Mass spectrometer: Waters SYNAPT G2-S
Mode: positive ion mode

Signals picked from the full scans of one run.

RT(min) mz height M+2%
5.17 335.238 6.0e2 -
5.17 363.288 4.8e2 -
5.17 330.227 4.7e2 -
5.17 176.107 3.9e2 -
5.17 324.986 3.6e2 -
5.22 369.383 6.3e2 -
5.22 283.175 5.6e2 -
5.22 152.107 4.8e2 -
5.22 478.259 4.4e2 -
5.22 820.735 3.6e2 -
5.22 693.177 3.5e2 -
5.30 320.117 1.1e3 -
5.30 334.132 1.1e3 -
5.30 486.502 1.0e3 -
5.30 371.064 8.6e2 -
5.30 207.032 8.1e2 -
5.30 283.048 6.5e2 -
5.30 348.325 6.4e2 -
5.30 258.170 6.2e2 -
5.30 125.108 5.1e2 -
5.30 241.272 4.8e2 -
5.30 810.751 4.1e2 -
5.30 613.171 3.8e2 -
5.30 259.283 3.5e2 -
5.30 276.126 2.3e2 -
5.36 160.134 9.8e2 -
5.36 175.001 8.8e2 -
5.36 114.893 7.7e2 -
5.36 101.060 5.4e2 -
5.36 227.180 4.8e2 -
5.36 219.187 4.7e2 -
5.36 121.040 4.4e2 -
5.36 138.092 4.3e2 -
5.36 334.343 3.8e2 -
5.36 187.147 2.8e2 -
5.42 323.196 9.0e2 -
5.42 297.217 5.7e2 -
5.42 363.283 4.4e2 -
5.42 251.046 4.1e2 -
5.42 796.737 3.8e2 -
5.42 290.143 3.4e2 -
5.42 153.139 2.8e2 -
5.50 779.148 1.2e3 -
5.50 666.384 6.6e2 -
5.50 261.117 6.2e2 -
5.50 280.190 5.2e2 -
5.50 198.124 5.1e2 -
5.50 241.235 4.9e2 -
5.50 538.274 4.6e2 -
5.50 368.425 3.9e2 -
5.50 223.065 3.9e2 -
5.50 763.206 3.8e2 -
5.50 239.148 3.5e2 -
5.56 226.144 9.8e2 -
5.56 124.087 8.1e2 -
5.56 661.273 7.0e2 -
5.56 331.209 6.7e2 -
5.56 195.156 5.5e2 -
5.56 317.093 5.3e2 -
5.56 399.246 3.6e2 -
5.56 292.190 2.6e2 -
5.56 441.298 2.2e2 -
5.64 187.096 9.0e2 -
5.64 192.138 4.8e2 -
5.64 413.266 4.1e2 -
5.64 327.077 4.0e2 -
5.64 177.110 3.8e2 -
5.64 381.111 3.6e2 -
5.64 210.158 3.6e2 -
5.64 508.306 2.8e2 -
5.70 273.167 1.1e3 -
5.70 781.145 8.2e2 -
5.70 409.180 7.0e2 -
5.70 335.073 5.2e2 -
5.70 478.264 5.0e2 -
5.70 239.044 4.0e2 -
5.70 237.232 3.8e2 -
5.70 239.180 3.7e2 -
5.70 167.155 3.4e2 -
5.70 614.307 3.0e2 -
5.70 195.115 2.6e2 -
5.70 114.056 2.5e2 -
5.78 223.069 1.1e3 -
5.78 780.149 1.1e3 -
5.78 304.212 1.1e3 -
5.78 705.131 1.0e3 -
5.78 601.332 9.2e2 -
5.78 322.212 7.4e2 -
5.78 346.311 7.0e2 -
5.78 276.997 6.8e2 -
5.78 645.299 6.3e2 -
5.78 338.086 5.8e2 -
5.78 280.192 4.8e2 -
5.78 194.118 4.7e2 -
5.78 242.285 4.4e2 -
5.78 641.283 4.2e2 -
5.78 199.149 3.8e2 -
5.78 597.300 3.6e2 -
5.78 363.310 3.5e2 -
5.78 105.034 3.3e2 -
5.78 407.335 2.8e2 -
5.78 155.086 2.5e2 -
5.84 182.191 1.1e3 -
5.84 316.103 1.1e3 -
5.84 229.156 7.1e2 -
5.84 677.251 6.4e2 -
5.84 453.208 5.0e2 -
5.84 173.078 4.5e2 -
5.84 782.572 4.4e2 -
5.84 170.129 4.3e2 -
5.84 439.194 4.1e2 -
5.84 185.133 4.1e2 -
5.84 375.215 3.8e2 -
5.89 429.238 9.7e2 -
5.89 677.243 7.8e2 -
5.89 111.092 7.1e2 -
5.89 779.157 6.3e2 -
5.89 225.158 4.2e2 -
5.89 166.159 4.2e2 -
5.89 218.107 4.0e2 -
5.89 483.221 3.7e2 -
5.89 147.117 3.6e2 -
5.89 174.090 3.4e2 -
5.89 577.367 3.3e2 -
5.89 231.083 3.2e2 -
5.89 262.181 3.0e2 -
5.89 275.109 3.0e2 -
5.97 751.222 1.2e3 -
5.97 365.157 1.1e3 -
5.97 277.105 9.0e2 -
5.97 176.875 8.5e2 -
5.97 306.307 7.1e2 -
5.97 579.289 6.0e2 -
5.97 237.196 5.5e2 -
5.97 195.123 4.5e2 -
5.97 496.272 4.4e2 -
5.97 532.293 4.4e2 -
5.97 395.167 4.0e2 -
5.97 109.102 3.5e2 -
5.97 349.184 3.4e2 -
5.97 710.205 3.1e2 -
5.97 182.174 3.0e2 -
6.03 173.129 1.1e3 -
6.03 321.131 1.1e3 -
6.03 726.230 9.6e2 -
6.03 409.183 9.4e2 -
6.03 203.180 8.9e2 -
6.03 160.902 7.6e2 -
6.03 302.197 6.5e2 -
6.03 285.334 5.8e2 -
6.03 139.123 5.5e2 -
6.03 568.258 5.4e2 -
6.03 191.056 5.3e2 -
6.03 364.291 5.2e2 -
6.03 155.010 4.7e2 -
6.03 347.183 4.6e2 -
6.03 146.119 4.6e2 -
6.03 310.220 4.4e2 -
6.03 129.055 4.3e2 -
6.03 116.070 4.3e2 -
6.03 195.158 4.2e2 -
6.03 325.213 4.0e2 -
6.03 133.101 3.7e2 -
6.03 239.176 3.3e2 -
6.03 477.298 3.1e2 -
6.03 228.100 2.8e2 -
6.03 162.092 2.5e2 -
6.11 287.236 8.1e2 -
6.11 125.072 7.6e2 -
6.11 179.036 7.4e2 -
6.11 706.132 6.9e2 -
6.11 140.003 6.0e2 -
6.11 351.098 5.1e2 -
6.11 120.983 4.4e2 -
6.11 309.189 4.3e2 -
6.11 673.338 4.1e2 -
6.11 125.027 3.5e2 -
6.11 783.142 2.9e2 -
6.11 215.126 2.5e2 -
6.17 233.079 1.2e3 -
6.17 725.227 1.1e3 -
6.17 224.129 9.4e2 -
6.17 363.289 7.6e2 -
6.17 244.155 5.8e2 -
6.17 106.051 4.6e2 -
6.17 564.268 4.5e2 -
6.17 750.560 4.1e2 -
6.17 223.217 3.9e2 -
6.17 184.169 3.4e2 -
6.17 337.133 3.3e2 -
6.17 154.124 2.5e2 -
6.25 640.289 9.7e2 -
6.25 585.283 9.1e2 -
6.25 421.270 8.7e2 -
6.25 219.035 7.8e2 -
6.25 222.170 6.7e2 -
6.25 486.505 6.4e2 -
6.25 135.067 6.3e2 -
6.25 367.056 6.1e2 -
6.25 727.226 5.9e2 -
6.25 188.175 5.4e2 -
6.25 324.326 5.4e2 -
6.25 782.155 3.0e2 -
6.25 374.342 2.7e2 -
6.31 637.272 1.2e3 -
6.31 836.243 1.0e3 -
6.31 178.144 1.0e3 -
6.31 171.149 9.1e2 -
6.31 313.052 8.7e2 -
6.31 137.340 8.2e2 -
6.31 304.133 6.8e2 -
6.31 137.330 6.1e2 -
6.31 177.113 5.9e2 -
6.31 599.315 5.4e2 -
6.31 577.122 5.2e2 -
6.31 347.314 4.4e2 -
6.31 371.325 4.4e2 -
6.31 296.295 4.4e2 -
6.31 188.128 4.1e2 -
6.37 646.328 1.1e3 -
6.37 595.284 1.1e3 -
6.37 412.283 1.0e3 -
6.37 635.061 8.1e2 -
6.37 153.041 8.0e2 -
6.37 619.087 7.6e2 -
6.37 268.149 6.8e2 -
6.37 297.046 4.5e2 -
6.37 176.128 4.5e2 -
6.45 268.263 9.7e2 -
6.45 430.293 8.1e2 -
6.45 343.295 7.8e2 -
6.45 288.180 7.1e2 -
6.45 283.122 6.8e2 -
6.45 252.170 5.7e2 -
6.45 759.569 5.4e2 -
6.45 459.473 4.7e2 -
6.45 111.092 4.6e2 -
6.45 129.103 3.2e2 -
6.45 225.161 2.8e2 -
6.50 643.311 1.1e3 -
6.50 149.060 1.1e3 -
6.50 806.565 1.1e3 -
6.50 659.288 1.0e3 -
6.50 335.110 5.9e2 -
6.50 379.136 5.5e2 -
6.50 127.033 4.8e2 -
6.50 341.188 3.8e2 -
6.58 514.535 1.1e3 -
6.58 126.024 1.0e3 -
6.58 784.579 3.5e2 -
6.64 480.276 9.6e2 -
6.64 368.424 3.2e2 -
6.72 523.356 1.2e3 -
6.72 619.314 9.5e2 -
6.72 281.009 9.2e2 -
6.72 661.296 8.9e2 -
6.72 132.081 7.4e2 -
6.72 143.073 6.4e2 -
6.72 462.260 6.0e2 -
6.72 635.290 5.9e2 -
6.72 117.058 5.2e2 -
6.72 512.414 4.3e2 -
6.78 782.563 8.5e2 -
6.78 348.325 5.1e2 -
6.78 663.460 4.4e2 -
6.78 503.104 3.4e2 -
6.78 375.213 3.3e2 -
6.84 176.066 9.5e2 -
6.84 807.569 7.5e2 -
6.84 806.575 6.9e2 -
6.84 569.301 6.6e2 -
6.84 237.080 6.2e2 -
6.84 125.017 6.1e2 -
6.84 249.058 5.7e2 -
6.84 323.193 5.2e2 -
6.84 567.284 4.5e2 -
6.84 541.266 3.7e2 -
6.84 483.215 2.7e2 -
6.84 615.406 2.7e2 -
6.84 306.309 2.6e2 -
6.84 423.164 2.4e2 -
6.92 168.066 9.2e2 -
6.92 112.896 7.8e2 -
6.92 514.334 7.0e2 -
6.92 226.068 6.1e2 -
6.92 252.051 4.8e2 -
6.92 796.277 4.4e2 -
6.98 125.026 3.8e2 -
7.05 105.104 6.5e2 -
7.11 483.222 3.4e2 -
7.11 104.298 2.5e2 -
7.19 214.094 6.3e2 -
7.19 118.282 3.3e2 -
7.19 118.348 3.3e2 -
7.25 344.038 1.2e3 -
7.25 235.165 1.0e3 -
7.25 242.099 8.9e2 -
7.25 200.077 8.9e2 -
7.25 235.031 8.0e2 -
7.25 612.187 7.0e2 -
7.25 212.978 7.0e2 -
7.25 183.063 6.5e2 -
7.25 190.988 4.3e2 -
7.25 118.267 4.2e2 -
7.25 375.358 3.9e2 -
7.25 159.065 3.8e2 -
7.25 118.353 3.6e2 -
7.25 118.170 3.1e2 -
7.30 230.951 9.2e2 -
7.30 118.304 4.4e2 -
7.30 118.298 4.2e2 -
7.30 614.180 2.0e2 -
7.38 240.234 4.9e2 -
7.38 118.324 4.6e2 -
7.38 551.632 4.4e2 -
7.38 118.337 3.4e2 -
7.38 118.207 2.8e2 -
7.38 260.148 2.7e2 -
7.38 725.237 2.7e2 -
7.38 200.129 2.5e2 -
7.38 158.013 2.3e2 -
7.44 150.058 5.5e2 -
7.44 248.027 4.2e2 -
7.44 104.053 4.2e2 -
7.44 144.927 3.2e2 -
7.44 118.342 3.2e2 -
7.44 266.998 3.0e2 -
7.44 102.055 2.6e2 -
7.44 178.122 2.0e2 -
7.52 611.186 9.2e2 -
7.52 158.118 9.1e2 -
7.52 178.874 4.3e2 -
7.52 162.900 3.8e2 -
7.52 379.192 2.7e2 -
7.52 264.194 2.2e2 -
7.58 222.170 9.8e2 -
7.58 118.136 2.3e2 -
7.58 371.062 2.1e2 -
7.58 608.389 2.1e2 -
7.66 238.094 1.0e3 -
7.66 725.225 5.4e2 -
7.66 369.384 3.3e2 -
7.66 225.160 2.7e2 -
7.66 407.336 2.5e2 -
7.66 388.396 2.5e2 -
7.66 676.871 2.3e2 -
7.66 503.102 1.7e2 -
7.71 181.170 1.2e3 -
7.71 100.076 1.1e3 -
7.71 244.112 1.1e3 -
7.71 276.049 6.1e2 -
7.71 195.187 4.3e2 -
7.71 722.510 4.0e2 -
7.71 323.194 3.6e2 -
7.71 512.418 3.6e2 -
7.71 180.102 3.2e2 -
7.71 195.120 3.1e2 -
7.71 191.055 2.9e2 -
7.71 103.957 2.7e2 -
7.71 219.187 2.7e2 -
7.71 256.967 2.5e2 -
7.71 242.283 2.2e2 -
7.71 388.255 2.1e2 -
7.77 179.036 1.2e3 -
7.77 751.229 8.5e2 -
7.77 283.121 7.1e2 -
7.77 120.983 6.7e2 -
7.77 182.190 6.3e2 -
7.77 181.034 5.3e2 -
7.77 780.145 5.2e2 -
7.77 206.120 5.1e2 -
7.77 429.238 3.8e2 -
7.77 305.158 3.7e2 -
7.77 660.893 3.7e2 -
7.77 335.166 3.1e2 -
7.77 280.190 2.7e2 -
7.77 237.233 2.5e2 -
7.85 217.105 1.0e3 -
7.85 837.236 4.9e2 -
7.85 239.112 3.8e2 -
7.85 260.076 2.5e2 -
7.85 163.075 2.4e2 -
7.91 306.307 5.2e2 -
7.91 144.928 3.1e2 -
7.91 161.071 2.8e2 -
7.99 249.037 8.4e2 -
7.99 120.045 8.2e2 -
7.99 199.181 5.2e2 -
7.99 231.250 4.1e2 -
7.99 354.286 3.4e2 -
7.99 139.123 2.6e2 -
8.04 511.900 1.1e3 -
8.04 174.113 9.1e2 -
8.04 620.927 7.4e2 -
8.04 366.905 7.4e2 -
8.04 256.963 7.2e2 -
8.04 201.159 6.5e2 -
8.04 642.922 6.5e2 -
8.04 295.001 6.3e2 -
8.04 805.891 5.9e2 -
